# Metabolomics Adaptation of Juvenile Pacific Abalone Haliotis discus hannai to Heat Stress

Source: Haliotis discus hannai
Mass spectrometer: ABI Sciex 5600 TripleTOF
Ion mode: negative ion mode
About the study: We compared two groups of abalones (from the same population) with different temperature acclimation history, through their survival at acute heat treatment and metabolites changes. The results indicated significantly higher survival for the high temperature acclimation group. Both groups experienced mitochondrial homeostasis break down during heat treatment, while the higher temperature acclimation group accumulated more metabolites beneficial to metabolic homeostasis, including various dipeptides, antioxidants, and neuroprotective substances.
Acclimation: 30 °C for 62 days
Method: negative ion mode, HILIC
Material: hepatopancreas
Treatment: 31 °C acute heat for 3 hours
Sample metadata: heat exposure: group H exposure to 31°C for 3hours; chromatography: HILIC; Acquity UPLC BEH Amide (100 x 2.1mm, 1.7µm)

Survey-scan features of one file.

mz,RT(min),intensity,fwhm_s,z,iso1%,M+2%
675.198,7.80,2.1e3,4,1,31,-
1188.552,7.80,1.5e3,6,1,66,27
242.091,7.80,1.3e3,15,-,-,-
168.051,7.81,2.9e3,13,-,-,-
371.237,7.83,4.7e3,85,1,27,-
258.147,7.83,3.5e3,56,1,21,-
634.125,7.85,1.4e4,3,1,22,9
632.108,7.85,3.8e3,3,1,21,-
157.013,7.85,3.2e3,103,-,-,-
244.131,7.85,2.6e3,92,-,-,-
526.131,7.85,2.5e3,4,-,-,-
351.075,7.85,2.0e3,12,-,-,-
357.220,7.85,1.8e3,84,-,-,-
656.110,7.85,1.6e3,3,-,-,-
316.560,7.85,1.3e3,4,-,-,-
689.300,7.88,1.5e4,3,1,14,6
549.096,7.88,1.7e3,4,-,-,-
554.148,7.89,1.6e3,3,1,34,-
611.174,7.91,1.6e4,3,1,26,12
305.084,7.91,2.3e3,2,-,-,-
421.093,7.91,1.9e3,3,-,-,-
725.275,7.92,3.3e3,4,1,29,-
503.187,7.92,2.9e3,5,1,26,-
545.198,7.92,2.8e3,4,1,25,-
701.226,7.92,2.7e3,4,1,28,38
605.223,7.92,2.2e3,4,1,27,-
790.271,7.92,1.7e3,4,-,-,-
747.251,7.92,1.6e3,4,1,36,-
671.129,7.93,1.6e3,3,1,29,-
934.320,7.97,2.7e3,3,1,22,-
545.127,7.98,2.4e3,2,1,22,-
334.167,8.00,2.4e3,59,-,-,-
156.085,8.05,3.0e3,6,-,-,-
347.233,8.05,1.5e3,4,-,-,-
195.095,8.05,1.3e3,12,-,-,-
810.167,8.06,2.5e3,3,1,34,-
255.119,8.06,2.2e3,25,-,-,-
980.407,8.06,1.4e3,3,1,44,18
703.158,8.08,3.1e3,5,1,29,-
816.430,8.10,2.4e3,2,-,-,-
